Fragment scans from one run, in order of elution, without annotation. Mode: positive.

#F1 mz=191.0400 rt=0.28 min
62.982 -> I=4 / 80.948 -> I=100 / 82.945 -> I=65 / 90.977 -> I=6 / 104.053 -> I=2 / 128.019 -> I=6 / 133.032 -> I=1 / 146.030 -> I=1 / 150.014 -> I=1 / 150.059 -> I=1 / 151.035 -> I=1 / 173.030 -> I=2 / 191.040 -> I=10

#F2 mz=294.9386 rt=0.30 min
80.948 -> I=100 / 82.945 -> I=2 / 90.977 -> I=2 / 96.922 -> I=1 / 138.906 -> I=16 / 158.964 -> I=2 / 169.986 -> I=2 / 176.029 -> I=4 / 177.025 -> I=3 / 177.061 -> I=1 / 191.040 -> I=4 / 191.077 -> I=3 / 196.865 -> I=14 / 200.040 -> I=3

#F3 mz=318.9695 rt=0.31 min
80.948 -> I=77 / 82.945 -> I=3 / 118.086 -> I=1 / 138.906 -> I=23 / 162.113 -> I=1 / 164.930 -> I=1 / 191.040 -> I=3 / 200.041 -> I=2 / 203.053 -> I=100 / 204.056 -> I=9 / 244.079 -> I=2

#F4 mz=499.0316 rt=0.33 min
80.948 -> I=21 / 82.945 -> I=3 / 100.936 -> I=2 / 138.906 -> I=12 / 168.971 -> I=2 / 203.052 -> I=100 / 204.055 -> I=4 / 280.091 -> I=3 / 445.492 -> I=3

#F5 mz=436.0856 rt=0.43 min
52.033 -> I=3 / 57.009 -> I=3 / 124.097 -> I=4 / 143.032 -> I=30 / 166.846 -> I=4 / 196.094 -> I=100 / 197.096 -> I=4 / 316.136 -> I=55 / 317.137 -> I=16

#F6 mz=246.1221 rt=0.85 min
118.065 -> I=3 / 132.081 -> I=2 / 144.081 -> I=4 / 146.060 -> I=30 / 147.064 -> I=3 / 159.092 -> I=4 / 170.060 -> I=2 / 188.071 -> I=100 / 189.074 -> I=14 / 205.097 -> I=13 / 206.101 -> I=2

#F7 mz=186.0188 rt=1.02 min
56.050 -> I=2 / 59.061 -> I=3 / 60.045 -> I=4 / 74.097 -> I=4 / 83.061 -> I=5 / 84.960 -> I=100 / 88.022 -> I=4 / 95.061 -> I=3 / 98.061 -> I=3 / 99.055 -> I=4 / 102.970 -> I=16 / 104.045 -> I=34 / 123.081 -> I=4 / 125.986 -> I=20 / 128.070 -> I=4 / 140.082 -> I=3 / 143.997 -> I=19 / 145.061 -> I=4 / 146.059 -> I=4 / 155.135 -> I=3 / 168.113 -> I=4

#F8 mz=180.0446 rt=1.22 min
56.965 -> I=31 / 61.040 -> I=2 / 83.061 -> I=2 / 95.060 -> I=2 / 97.991 -> I=18 / 98.984 -> I=12 / 99.055 -> I=2 / 105.034 -> I=100 / 106.037 -> I=7 / 111.091 -> I=2 / 111.968 -> I=3 / 113.071 -> I=2 / 113.963 -> I=2 / 116.002 -> I=12 / 128.950 -> I=2 / 137.082 -> I=6 / 138.102 -> I=2 / 139.018 -> I=2 / 139.982 -> I=4 / 140.068 -> I=19 / 140.081 -> I=6 / 146.962 -> I=2

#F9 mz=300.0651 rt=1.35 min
90.043 -> I=5 / 105.034 -> I=6 / 192.033 -> I=37 / 210.044 -> I=51 / 236.023 -> I=100 / 245.028 -> I=28 / 254.034 -> I=84 / 255.036 -> I=7 / 259.040 -> I=25

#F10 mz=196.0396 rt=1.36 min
72.937 -> I=10 / 89.060 -> I=5 / 97.077 -> I=2 / 105.034 -> I=34 / 113.964 -> I=100 / 116.966 -> I=2 / 130.982 -> I=2 / 131.974 -> I=43 / 138.066 -> I=15 / 144.998 -> I=5 / 150.015 -> I=3 / 154.990 -> I=14 / 155.081 -> I=3 / 155.093 -> I=3 / 158.168 -> I=3 / 172.992 -> I=12

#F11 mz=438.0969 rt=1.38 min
55.987 -> I=2 / 56.965 -> I=3 / 105.034 -> I=3 / 192.033 -> I=45 / 210.044 -> I=100 / 211.047 -> I=6 / 218.013 -> I=4 / 226.014 -> I=3 / 228.054 -> I=14 / 233.060 -> I=4 / 236.023 -> I=74 / 254.033 -> I=90 / 259.039 -> I=7 / 292.299 -> I=3 / 327.101 -> I=26 / 344.945 -> I=4 / 345.111 -> I=4 / 353.083 -> I=8 / 397.071 -> I=71 / 398.074 -> I=19 / 415.081 -> I=16

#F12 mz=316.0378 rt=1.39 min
105.034 -> I=69 / 106.037 -> I=4 / 118.065 -> I=6 / 134.060 -> I=4 / 182.974 -> I=5 / 208.006 -> I=46 / 209.985 -> I=37 / 221.984 -> I=7 / 227.995 -> I=19 / 231.022 -> I=100 / 232.024 -> I=15 / 238.988 -> I=5

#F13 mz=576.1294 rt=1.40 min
105.034 -> I=42 / 180.066 -> I=15 / 192.033 -> I=47 / 210.044 -> I=88 / 218.013 -> I=3 / 228.054 -> I=16 / 233.061 -> I=8 / 236.023 -> I=86 / 237.027 -> I=4 / 254.034 -> I=94 / 255.037 -> I=8 / 259.039 -> I=9 / 277.049 -> I=9 / 327.102 -> I=38 / 328.105 -> I=4 / 345.113 -> I=8 / 353.081 -> I=9 / 397.071 -> I=100 / 398.075 -> I=21 / 415.082 -> I=34 / 416.087 -> I=7 / 438.099 -> I=8

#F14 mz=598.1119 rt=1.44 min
55.949 -> I=4 / 76.968 -> I=5 / 103.871 -> I=4 / 186.873 -> I=5 / 240.004 -> I=10 / 258.004 -> I=69 / 276.015 -> I=21 / 292.145 -> I=6 / 393.077 -> I=5 / 419.053 -> I=100 / 420.056 -> I=11

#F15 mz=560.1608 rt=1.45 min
80.116 -> I=1 / 118.065 -> I=8 / 151.867 -> I=2 / 202.048 -> I=100 / 203.051 -> I=12 / 268.754 -> I=2 / 311.122 -> I=12 / 312.126 -> I=2 / 329.135 -> I=3 / 381.093 -> I=2

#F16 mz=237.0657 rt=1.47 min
56.965 -> I=5 / 59.061 -> I=2 / 60.058 -> I=2 / 91.924 -> I=3 / 105.033 -> I=3 / 113.987 -> I=3 / 114.147 -> I=2 / 115.055 -> I=3 / 131.997 -> I=16 / 150.008 -> I=100 / 151.011 -> I=3 / 155.013 -> I=4 / 168.018 -> I=35 / 173.024 -> I=57 / 191.034 -> I=20 / 195.087 -> I=19 / 196.040 -> I=11 / 204.046 -> I=3

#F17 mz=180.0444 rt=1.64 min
56.071 -> I=1 / 56.965 -> I=52 / 61.040 -> I=2 / 97.992 -> I=39 / 98.984 -> I=17 / 99.092 -> I=2 / 105.034 -> I=100 / 106.037 -> I=10 / 113.964 -> I=6 / 116.002 -> I=20 / 116.966 -> I=2 / 120.044 -> I=3 / 128.951 -> I=4 / 138.055 -> I=2 / 139.018 -> I=2 / 139.982 -> I=17 / 140.068 -> I=24 / 140.080 -> I=3 / 155.974 -> I=2 / 157.993 -> I=2 / 174.009 -> I=2

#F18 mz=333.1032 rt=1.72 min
87.977 -> I=21 / 118.135 -> I=5 / 119.078 -> I=4 / 159.039 -> I=5 / 160.158 -> I=4 / 201.085 -> I=5 / 211.068 -> I=5 / 244.092 -> I=16 / 270.877 -> I=4 / 287.097 -> I=100 / 288.100 -> I=9 / 325.250 -> I=4

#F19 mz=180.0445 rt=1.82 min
56.965 -> I=63 / 74.097 -> I=2 / 88.968 -> I=2 / 97.991 -> I=39 / 98.984 -> I=18 / 99.056 -> I=2 / 105.034 -> I=100 / 106.037 -> I=8 / 113.072 -> I=2 / 113.964 -> I=3 / 115.047 -> I=2 / 116.002 -> I=20 / 116.973 -> I=2 / 128.951 -> I=4 / 139.018 -> I=7 / 139.982 -> I=10 / 140.068 -> I=36 / 154.990 -> I=2 / 169.977 -> I=2

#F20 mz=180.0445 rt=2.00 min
56.965 -> I=95 / 74.097 -> I=5 / 75.949 -> I=2 / 95.049 -> I=2 / 97.991 -> I=53 / 98.984 -> I=37 / 99.092 -> I=3 / 100.123 -> I=2 / 105.034 -> I=100 / 106.037 -> I=9 / 113.963 -> I=7 / 116.002 -> I=25 / 116.972 -> I=3 / 120.053 -> I=2 / 121.065 -> I=3 / 128.951 -> I=2 / 139.018 -> I=10 / 139.982 -> I=12 / 140.068 -> I=49 / 141.887 -> I=2 / 169.977 -> I=4

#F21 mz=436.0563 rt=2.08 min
59.002 -> I=2 / 107.953 -> I=3 / 118.964 -> I=3 / 125.054 -> I=2 / 304.375 -> I=3 / 346.147 -> I=3 / 395.032 -> I=100 / 396.035 -> I=21 / 436.059 -> I=4

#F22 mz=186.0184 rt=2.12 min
64.016 -> I=16 / 84.960 -> I=100 / 88.022 -> I=7 / 96.973 -> I=6 / 102.970 -> I=10 / 104.045 -> I=80 / 125.986 -> I=10 / 143.997 -> I=13 / 144.982 -> I=10 / 146.060 -> I=12 / 146.082 -> I=11 / 168.116 -> I=7 / 169.797 -> I=7 / 181.167 -> I=6

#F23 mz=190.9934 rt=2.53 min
100.024 -> I=6 / 104.104 -> I=5 / 105.034 -> I=8 / 105.963 -> I=8 / 110.008 -> I=5 / 116.966 -> I=29 / 122.019 -> I=9 / 128.019 -> I=66 / 132.004 -> I=11 / 139.982 -> I=79 / 141.025 -> I=6 / 146.030 -> I=6 / 150.014 -> I=63 / 151.036 -> I=46 / 167.977 -> I=100 / 168.978 -> I=8 / 173.030 -> I=25 / 190.993 -> I=33

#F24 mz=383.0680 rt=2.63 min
68.936 -> I=4 / 162.808 -> I=5 / 164.902 -> I=4 / 167.044 -> I=10 / 195.033 -> I=17 / 213.043 -> I=37 / 214.047 -> I=5 / 217.980 -> I=5 / 221.997 -> I=7 / 247.001 -> I=25 / 258.996 -> I=6 / 261.052 -> I=6 / 263.022 -> I=5 / 277.004 -> I=59 / 295.016 -> I=33 / 300.020 -> I=35 / 314.995 -> I=4 / 318.031 -> I=21 / 319.025 -> I=8 / 323.038 -> I=24 / 342.045 -> I=10 / 343.076 -> I=100

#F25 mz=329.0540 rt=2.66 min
125.936 -> I=2 / 167.044 -> I=14 / 168.047 -> I=1 / 247.001 -> I=100 / 248.004 -> I=12 / 265.012 -> I=1 / 288.027 -> I=4

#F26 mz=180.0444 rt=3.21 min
56.965 -> I=100 / 74.097 -> I=3 / 97.991 -> I=57 / 98.984 -> I=45 / 99.092 -> I=8 / 105.034 -> I=39 / 106.037 -> I=3 / 113.964 -> I=3 / 116.002 -> I=23 / 116.972 -> I=6 / 120.015 -> I=2 / 120.045 -> I=5 / 120.052 -> I=2 / 128.951 -> I=6 / 138.055 -> I=2 / 138.103 -> I=2 / 139.018 -> I=24 / 139.076 -> I=3 / 139.980 -> I=2 / 139.989 -> I=2 / 140.068 -> I=34 / 169.978 -> I=3

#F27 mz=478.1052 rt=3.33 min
437.078 -> I=100 / 438.082 -> I=20 / 455.089 -> I=1 / 478.105 -> I=14

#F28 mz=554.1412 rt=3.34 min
73.899 -> I=1 / 125.960 -> I=2 / 231.836 -> I=2 / 431.063 -> I=7 / 443.401 -> I=2 / 449.072 -> I=24 / 450.075 -> I=2 / 467.083 -> I=100 / 468.087 -> I=24 / 472.087 -> I=19 / 473.096 -> I=2 / 485.094 -> I=7 / 490.099 -> I=62 / 491.101 -> I=15 / 513.115 -> I=31 / 514.116 -> I=10

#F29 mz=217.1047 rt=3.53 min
75.088 -> I=3 / 84.960 -> I=13 / 112.037 -> I=3 / 125.003 -> I=5 / 130.008 -> I=4 / 135.003 -> I=49 / 151.939 -> I=5 / 158.003 -> I=18 / 171.149 -> I=8 / 176.012 -> I=4 / 217.105 -> I=100

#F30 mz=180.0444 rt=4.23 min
56.965 -> I=100 / 74.097 -> I=2 / 97.991 -> I=58 / 98.078 -> I=2 / 98.961 -> I=3 / 98.984 -> I=84 / 99.092 -> I=12 / 105.034 -> I=68 / 106.037 -> I=8 / 113.883 -> I=2 / 113.964 -> I=3 / 116.002 -> I=12 / 116.972 -> I=21 / 120.015 -> I=3 / 120.045 -> I=3 / 138.055 -> I=3 / 138.102 -> I=2 / 139.018 -> I=40 / 139.988 -> I=32 / 140.011 -> I=4 / 140.068 -> I=37 / 169.977 -> I=4

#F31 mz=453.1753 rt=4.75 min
50.932 -> I=5 / 142.874 -> I=7 / 166.040 -> I=8 / 205.911 -> I=8 / 371.162 -> I=14 / 453.169 -> I=100

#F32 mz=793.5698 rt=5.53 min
86.097 -> I=20 / 125.000 -> I=3 / 137.026 -> I=2 / 146.982 -> I=14 / 184.074 -> I=100 / 185.076 -> I=3 / 226.964 -> I=2 / 261.987 -> I=2 / 621.487 -> I=2

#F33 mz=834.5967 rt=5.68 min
52.960 -> I=7 / 70.977 -> I=6 / 86.097 -> I=29 / 114.987 -> I=7 / 117.152 -> I=7 / 129.849 -> I=7 / 146.982 -> I=15 / 184.073 -> I=100 / 191.156 -> I=8 / 538.831 -> I=9 / 550.812 -> I=8 / 637.336 -> I=9 / 647.707 -> I=8

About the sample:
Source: Rattus norvegicus
Instrument: Q Exactive
Preparation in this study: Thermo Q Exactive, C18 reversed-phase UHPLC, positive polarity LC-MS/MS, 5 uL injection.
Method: C18 RP-UHPLC, Q Exactive, positive mode
Material: plasma
Accession: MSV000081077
